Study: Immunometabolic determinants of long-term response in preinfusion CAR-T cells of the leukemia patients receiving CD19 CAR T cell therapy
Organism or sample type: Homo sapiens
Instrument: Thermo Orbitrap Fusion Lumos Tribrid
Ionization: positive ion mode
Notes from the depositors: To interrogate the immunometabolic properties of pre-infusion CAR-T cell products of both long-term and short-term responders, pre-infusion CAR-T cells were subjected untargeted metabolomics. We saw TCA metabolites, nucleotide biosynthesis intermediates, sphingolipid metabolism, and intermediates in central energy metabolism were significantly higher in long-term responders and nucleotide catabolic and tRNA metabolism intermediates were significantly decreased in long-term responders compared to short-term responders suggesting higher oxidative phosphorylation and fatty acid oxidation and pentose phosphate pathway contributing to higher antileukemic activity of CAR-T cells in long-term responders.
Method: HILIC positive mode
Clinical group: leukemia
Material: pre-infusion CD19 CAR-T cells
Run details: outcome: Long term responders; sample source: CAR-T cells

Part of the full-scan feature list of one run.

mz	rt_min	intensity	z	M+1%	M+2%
101.0345	2.58	3.0e5	-	-	-
136.0869	2.58	2.9e5	-	-	-
149.0822	2.58	2.5e5	-	-	-
137.0821	2.58	2.5e5	-	-	-
96.0556	2.58	1.2e5	-	-	-
154.0974	2.58	1.2e5	-	-	-
115.0865	2.59	1.1e6	-	-	-
170.1175	2.59	6.1e5	-	-	-
132.1018	2.59	5.9e5	-	-	-
388.2380	2.59	3.2e5	-	-	-
356.2112	2.59	2.7e5	-	-	-
172.1080	2.59	2.4e5	-	-	-
190.1088	2.59	1.7e5	-	-	-
128.1069	2.59	1.5e5	-	-	-
372.2077	2.59	1.3e5	-	-	-
358.1552	2.59	1.3e5	-	-	-
186.2318	2.59	1.1e5	-	-	-
153.1386	2.59	1.1e5	-	-	-
216.1239	2.59	1.1e5	-	-	-
114.0912	2.60	8.3e5	-	-	-
141.0785	2.60	1.5e5	-	-	-
217.1045	2.60	1.2e5	-	-	-
113.1072	2.64	8.3e5	-	-	-
110.0600	2.64	2.2e5	-	-	-
308.1858	2.64	1.5e5	-	-	-
169.0019	2.64	1.5e5	-	-	-
220.1332	2.64	1.4e5	-	-	-
180.9817	2.64	1.1e5	-	-	-
254.0243	2.64	1.1e5	-	-	-
251.1641	2.64	1.0e5	-	-	-
143.1179	2.64	1.0e5	-	-	-
111.0803	2.65	2.2e5	-	-	-
453.3436	2.65	2.1e5	-	-	-
151.0866	2.65	1.6e5	-	-	-
101.0596	2.65	1.3e5	-	-	-
166.0862	2.65	1.3e5	-	-	-
318.1913	2.65	1.3e5	-	-	-
201.0696	2.65	1.1e5	-	-	-
200.1281	2.65	1.1e5	-	-	-
101.1073	2.65	1.1e5	-	-	-
335.2946	2.65	1.1e5	-	-	-
135.0665	2.65	1.1e5	-	-	-
161.0960	2.65	1.0e5	-	-	-
115.0865	2.66	1.3e6	-	-	-
123.0997	2.66	1.1e6	-	-	-
88.0756	2.66	9.4e5	-	-	-
138.0913	2.66	8.8e5	1	10	-
274.2741	2.66	5.6e5	1	22	-
178.1227	2.66	2.3e5	-	-	-
357.2185	2.66	1.9e5	-	-	-
251.1852	2.66	1.6e5	-	-	-
202.2274	2.66	1.6e5	-	-	-
396.9788	2.66	1.1e5	-	-	-
456.2434	2.67	1.2e6	-	-	-
358.2015	2.67	1.8e5	-	-	-
186.2118	2.67	1.2e5	-	-	-
344.2276	2.67	1.1e5	-	-	-
343.2033	2.68	1.0e5	-	-	-
140.0817	2.69	1.4e6	-	-	-
360.2346	2.69	7.5e5	-	-	-
112.0868	2.69	6.5e5	-	-	-
151.0976	2.69	4.5e5	-	-	-
374.2223	2.69	4.0e5	-	-	-
372.2074	2.69	1.1e5	-	-	-
180.1383	2.69	1.1e5	-	-	-
340.2847	2.69	1.1e5	-	-	-
178.2835	2.70	4.3e5	-	-	-
457.2468	2.70	3.4e5	-	-	-
97.0646	2.70	3.3e5	-	-	-
161.0821	2.72	1.1e6	-	-	-
202.1085	2.72	7.0e5	-	-	-
126.0661	2.72	4.2e5	-	-	-
138.0661	2.72	4.2e5	-	-	-
135.0796	2.72	3.7e5	-	-	-
154.0976	2.72	2.6e5	-	-	-
125.0820	2.72	2.5e5	-	-	-
216.1238	2.72	2.2e5	-	-	-
155.9741	2.72	1.0e5	-	-	-
97.0647	2.74	3.1e5	-	-	-
379.2485	2.74	1.2e5	-	-	-
74.0980	2.75	1.7e5	-	-	-
257.1273	2.75	1.5e5	-	-	-
120.0807	2.76	7.0e5	-	-	-
207.1591	2.76	1.1e5	-	-	-
605.5503	2.76	1.0e5	-	-	-
125.0960	2.77	1.1e5	-	-	-
95.0603	2.78	1.2e6	-	-	-
112.0869	2.78	1.1e6	-	-	-
149.0822	2.78	8.6e5	-	-	-
136.0869	2.78	8.4e5	-	-	-
76.0393	2.78	8.2e5	-	-	-
126.1025	2.78	7.5e5	-	-	-
151.0976	2.78	7.4e5	-	-	-
202.1085	2.78	6.3e5	-	-	-
74.0600	2.78	6.3e5	-	-	-
115.0501	2.78	6.2e5	-	-	-
161.0821	2.78	6.2e5	-	-	-
145.0972	2.78	6.0e5	-	-	-
119.0815	2.78	5.8e5	-	-	-
190.1087	2.78	5.7e5	-	-	-
101.0345	2.78	5.7e5	-	-	-
86.0838	2.78	5.5e5	-	-	-
125.0709	2.78	5.4e5	-	-	-
109.0760	2.78	5.1e5	-	-	-
165.1134	2.78	5.1e5	-	-	-
96.0556	2.78	4.3e5	-	-	-
153.1135	2.78	4.3e5	-	-	-
107.0603	2.78	4.1e5	-	-	-
103.0865	2.78	3.8e5	-	-	-
84.0556	2.78	3.4e5	-	-	-
158.0924	2.78	3.1e5	-	-	-
217.1196	2.78	2.3e5	-	-	-
182.0924	2.78	2.2e5	-	-	-
128.1182	2.78	2.1e5	-	-	-
72.0443	2.78	2.0e5	-	-	-
231.1354	2.78	1.7e5	-	-	-
71.0603	2.78	1.4e5	-	-	-
82.0651	2.78	1.3e5	-	-	-
223.1187	2.78	1.2e5	-	-	-
90.0549	2.78	1.2e5	-	-	-
84.0444	2.78	1.2e5	-	-	-
444.2365	2.78	1.1e5	-	-	-
137.0790	2.79	2.3e5	-	-	-
123.0916	2.79	2.0e5	-	-	-
209.2012	2.79	1.6e5	-	-	-
188.2284	2.80	1.5e5	-	-	-
169.0971	2.80	1.4e5	-	-	-
186.1125	2.80	1.2e5	-	-	-
159.1572	2.80	1.1e5	-	-	-
139.0501	2.81	5.6e5	-	-	-
248.0970	2.81	3.2e5	-	-	-
577.5189	2.81	2.1e5	-	-	-
121.0841	2.81	1.1e5	-	-	-
74.0981	2.82	2.0e5	-	-	-
178.2823	2.82	2.0e5	-	-	-
88.0756	2.82	8.8e5	-	-	-
121.0396	2.83	4.5e5	-	-	-
97.0647	2.83	3.3e5	-	-	-
401.2624	2.83	1.6e5	-	-	-
110.0712	2.85	1.2e6	-	-	-
136.0868	2.85	1.1e6	-	-	-
202.1085	2.85	7.1e5	-	-	-
85.0396	2.85	7.0e5	-	-	-
125.0709	2.85	6.1e5	-	-	-
107.0603	2.85	5.1e5	-	-	-
112.0868	2.85	4.9e5	-	-	-
138.1025	2.85	4.2e5	-	-	-
138.0661	2.85	4.1e5	-	-	-
135.0795	2.85	4.1e5	-	-	-
166.0975	2.85	4.0e5	-	-	-
151.0975	2.85	3.6e5	-	-	-
126.0661	2.85	2.0e5	-	-	-
216.1240	2.85	1.6e5	-	-	-
241.1190	2.85	1.2e5	-	-	-
438.3790	2.85	1.0e5	-	-	-
111.0803	2.86	2.0e5	-	-	-
115.0864	2.87	1.4e6	-	-	-
101.0345	2.88	2.9e5	-	-	-
137.1072	2.88	2.2e5	-	-	-
74.0982	2.88	1.8e5	-	-	-
342.1958	2.88	1.3e5	-	-	-
124.0522	2.89	4.6e5	-	-	-
768.5893	2.90	1.7e5	-	-	-
119.0684	2.91	1.4e5	-	-	-
202.2053	2.91	1.1e5	-	-	-
115.0865	2.92	1.3e6	-	-	-
130.1589	2.92	1.1e6	-	-	-
766.5738	2.92	1.6e5	-	-	-
209.1536	2.92	1.2e5	-	-	-
153.1023	2.92	1.2e5	-	-	-
124.0522	2.93	5.1e5	-	-	-
312.1556	2.93	2.5e5	-	-	-
794.6050	2.93	1.9e5	-	-	-
415.1533	2.93	1.5e5	-	-	-
198.1125	2.93	1.3e5	-	-	-
123.0997	2.94	6.8e5	-	-	-
346.2194	2.94	2.0e5	-	-	-
442.2280	2.94	1.1e5	-	-	-
376.2329	2.94	1.1e5	-	-	-
110.0712	2.96	1.5e6	-	-	-
122.0713	2.96	1.2e6	-	-	-
140.0818	2.96	1.2e6	-	-	-
112.0868	2.96	8.5e5	-	-	-
126.1025	2.96	6.1e5	-	-	-
161.0821	2.96	5.8e5	-	-	-
151.0974	2.96	4.8e5	-	-	-
96.0556	2.96	4.1e5	-	-	-
165.1133	2.96	3.7e5	-	-	-
120.0556	2.96	2.2e5	-	-	-
111.0803	2.98	2.1e5	-	-	-
88.0756	2.99	8.3e5	-	-	-
423.2738	2.99	1.6e5	-	-	-
130.1589	3.00	1.2e6	-	-	-
115.0501	3.00	3.1e5	-	-	-
200.2373	3.00	2.1e5	-	-	-
186.2314	3.00	1.3e5	-	-	-
110.0712	3.01	1.6e6	-	-	-
163.0978	3.01	1.6e6	-	-	-
140.0818	3.01	1.5e6	-	-	-
122.0713	3.01	1.2e6	-	-	-
95.0603	3.01	9.6e5	-	-	-
112.0868	3.01	5.8e5	-	-	-
125.0708	3.01	5.4e5	-	-	-
126.1025	3.01	4.8e5	-	-	-
76.0392	3.01	4.6e5	-	-	-
145.0972	3.01	4.0e5	-	-	-
101.0345	3.01	3.8e5	-	-	-
107.0603	3.01	2.7e5	-	-	-
152.0818	3.01	2.4e5	-	-	-
135.0797	3.01	2.4e5	-	-	-
153.1134	3.01	1.8e5	-	-	-
176.0931	3.01	1.8e5	-	-	-
204.1241	3.01	1.5e5	-	-	-
142.0974	3.01	1.4e5	-	-	-
84.0443	3.01	1.2e5	-	-	-
135.0664	3.01	1.1e5	-	-	-
90.0549	3.01	1.1e5	-	-	-
97.0647	3.02	3.4e5	-	-	-
780.5528	3.02	1.6e5	-	-	-
115.0865	3.03	1.4e6	-	-	-
675.5435	3.04	2.4e5	-	-	-
266.1055	3.04	1.6e5	-	-	-
128.1182	3.04	1.5e5	-	-	-
133.1011	3.04	1.2e5	-	-	-
311.1854	3.04	1.1e5	-	-	-
116.0705	3.05	2.3e5	-	-	-
784.5841	3.06	1.2e6	-	-	-
782.5689	3.06	9.3e5	1	53	-
120.0807	3.06	7.7e5	-	-	-
123.0997	3.06	7.4e5	-	-	-
114.0912	3.06	7.3e5	-	-	-
124.0522	3.06	4.8e5	-	-	-
178.2829	3.06	2.2e5	-	-	-
751.5459	3.06	1.2e5	-	-	-
110.0712	3.08	1.4e6	-	-	-
163.0978	3.08	1.1e6	-	-	-
140.0817	3.08	1.1e6	-	-	-
122.0713	3.08	9.8e5	-	-	-
139.1229	3.08	6.9e5	-	-	-
112.0868	3.08	4.7e5	-	-	-
151.0975	3.08	3.8e5	-	-	-
138.1025	3.08	2.8e5	-	-	-
146.1539	3.08	2.3e5	-	-	-
241.1190	3.08	1.2e5	-	-	-
115.0865	3.09	1.4e6	-	-	-
202.1801	3.11	1.3e5	-	-	-
169.1334	3.11	1.1e5	-	-	-
230.2480	3.12	2.6e5	-	-	-
445.2892	3.13	1.5e5	-	-	-
785.5878	3.14	5.6e5	-	-	-
111.0803	3.16	1.5e5	-	-	-
97.0646	3.17	3.0e5	-	-	-
283.1541	3.17	1.1e5	-	-	-
123.0803	3.17	7.3e5	1	10	-
110.0712	3.18	1.3e6	-	-	-
122.0713	3.18	1.3e6	-	-	-
140.0817	3.18	1.2e6	-	-	-
112.0868	3.18	6.2e5	-	-	-
125.0709	3.18	4.9e5	-	-	-
151.0974	3.18	4.8e5	-	-	-
149.0960	3.18	1.1e5	-	-	-
111.0803	3.20	1.8e5	-	-	-
140.0818	3.22	4.8e5	-	-	-
115.0865	3.24	1.4e6	-	-	-
330.1966	3.24	1.2e6	1	26	-
114.0912	3.24	7.0e5	1	8	-
192.1747	3.24	3.0e5	-	-	-
123.0997	3.25	7.1e5	-	-	-
193.1223	3.26	1.1e5	-	-	-
707.5413	3.27	1.4e5	-	-	-
467.3010	3.27	1.3e5	-	-	-
772.5843	3.27	1.3e5	-	-	-
124.0869	3.28	1.0e6	-	-	-
98.0712	3.28	4.6e5	-	-	-
758.5690	3.32	1.1e6	1	46	-
733.5570	3.32	4.2e5	-	-	-
97.0647	3.32	3.2e5	-	-	-
756.5531	3.32	1.4e5	-	-	-
763.5947	3.32	1.1e5	-	-	-
706.5380	3.33	3.7e5	-	-	-
747.5724	3.33	1.1e5	-	-	-
83.0603	3.34	1.4e6	-	-	-
115.0865	3.34	1.4e6	-	-	-
443.2451	3.34	1.1e5	-	-	-
115.0865	3.39	1.3e6	-	-	-
113.0709	3.41	1.5e6	-	-	-
140.0817	3.41	1.1e6	-	-	-
122.0713	3.41	1.0e6	-	-	-
112.0868	3.41	8.5e5	-	-	-
126.1025	3.41	7.7e5	-	-	-
111.0916	3.41	6.9e5	-	-	-
145.0972	3.41	5.7e5	-	-	-
151.0973	3.41	4.6e5	-	-	-
115.0501	3.41	4.1e5	-	-	-
103.0865	3.41	3.6e5	-	-	-
126.0661	3.41	2.4e5	-	-	-
128.1181	3.41	2.2e5	-	-	-
128.0817	3.41	1.5e5	-	-	-
142.0974	3.41	1.3e5	-	-	-
304.1758	3.42	1.2e5	-	-	-
749.5309	3.42	1.2e5	-	-	-
684.2029	3.42	1.1e5	-	-	-
178.2845	3.43	4.5e5	-	-	-
202.1084	3.43	3.8e5	-	-	-
85.0396	3.43	3.5e5	-	-	-
135.0797	3.43	2.1e5	-	-	-
120.0556	3.43	1.9e5	-	-	-
83.0603	3.46	1.1e6	-	-	-
97.0647	3.47	3.3e5	-	-	-
664.4573	3.47	1.6e5	-	-	-
123.0803	3.48	6.8e5	-	-	-
124.0523	3.48	5.0e5	-	-	-
750.5425	3.48	3.6e5	-	-	-
730.5380	3.49	1.2e5	-	-	-
88.0756	3.50	9.9e5	-	-	-
102.1277	3.50	4.2e5	-	-	-
167.1542	3.50	1.1e5	-	-	-
85.0396	3.52	2.4e5	-	-	-
178.2836	3.53	4.5e5	-	-	-
110.0712	3.54	9.1e5	-	-	-
140.0817	3.54	6.8e5	-	-	-
112.0868	3.54	4.5e5	-	-	-
128.1182	3.54	1.7e5	-	-	-
177.1386	3.54	1.3e5	-	-	-
88.0756	3.55	7.4e5	-	-	-
105.0658	3.56	1.7e5	-	-	-
90.0549	3.56	1.2e5	-	-	-
88.0505	3.57	4.9e5	-	-	-
127.0977	3.57	1.2e5	-	-	-
156.1131	3.58	6.4e5	-	-	-
140.0817	3.59	2.5e5	-	-	-
116.0899	3.59	1.3e5	-	-	-
186.2118	3.59	1.0e5	-	-	-
83.0603	3.60	1.1e6	-	-	-
410.3743	3.60	1.7e5	-	-	-
113.1072	3.62	5.1e5	-	-	-
123.0804	3.63	6.1e5	-	-	-
282.2792	3.63	2.7e5	-	-	-
537.8790	3.63	1.4e5	-	-	-
316.1810	3.64	1.4e5	-	-	-
83.0603	3.66	1.5e6	-	-	-
110.0712	3.66	7.2e5	-	-	-
140.0817	3.66	6.2e5	-	-	-
122.0713	3.66	5.7e5	-	-	-
112.0868	3.66	3.1e5	-	-	-
155.9742	3.66	1.9e5	-	-	-
178.2865	3.66	1.9e5	-	-	-
166.0975	3.66	1.6e5	-	-	-
97.0647	3.69	2.4e5	-	-	-
101.0709	3.72	1.6e6	-	-	-
87.0552	3.72	4.8e5	-	-	-
145.0972	3.72	3.8e5	-	-	-
111.0803	3.72	1.6e5	-	-	-
202.2274	3.72	1.1e5	-	-	-
120.0807	3.73	4.8e5	-	-	-
97.0646	3.73	2.7e5	-	-	-
115.1229	3.73	2.3e5	-	-	-
300.2899	3.74	1.5e5	-	-	-
83.0603	3.76	1.3e6	-	-	-
110.0712	3.76	7.2e5	-	-	-
122.0713	3.76	6.2e5	-	-	-
140.0817	3.76	5.6e5	-	-	-
178.2837	3.76	4.3e5	-	-	-
112.0868	3.76	4.2e5	-	-	-
126.1025	3.76	3.5e5	-	-	-
202.1083	3.76	3.2e5	-	-	-
151.0974	3.76	3.0e5	-	-	-
74.0964	3.78	1.6e6	-	-	-
101.0709	3.80	1.3e6	-	-	-
197.0007	3.80	1.3e5	-	-	-
140.0818	3.81	2.9e5	-	-	-
178.2836	3.83	3.6e5	-	-	-
232.9982	3.85	2.6e5	-	-	-
97.0647	3.85	2.5e5	-	-	-
179.0353	3.88	1.1e5	-	-	-
136.0617	3.88	1.6e6	-	-	-
792.5899	3.89	3.3e5	1	60	-
178.2834	3.90	4.0e5	-	-	-
790.5742	3.91	1.4e5	-	-	-
100.0756	3.92	7.2e5	-	-	-
140.0018	3.92	5.2e5	-	-	-
83.0603	3.94	1.0e6	1	5	-
101.0709	3.95	1.4e6	-	-	-
110.0712	3.95	5.4e5	-	-	-
145.0972	3.95	4.1e5	-	-	-
126.1025	3.95	2.4e5	-	-	-
74.0964	3.96	1.3e6	-	-	-
114.1025	3.96	3.0e5	-	-	-
160.1331	3.96	2.6e5	-	-	-
766.5744	3.97	6.9e5	1	46	-
178.2850	3.99	4.0e5	-	-	-
122.0712	3.99	3.0e5	-	-	-
140.0817	4.00	2.8e5	-	-	-
86.0838	4.00	1.8e5	-	-	-
137.0817	4.00	1.7e5	-	-	-
137.0456	4.01	4.6e5	-	-	-
83.0603	4.02	9.4e5	-	-	-
100.0756	4.05	6.2e5	-	-	-
251.1289	4.05	2.1e5	-	-	-
768.5898	4.07	7.9e5	1	53	-
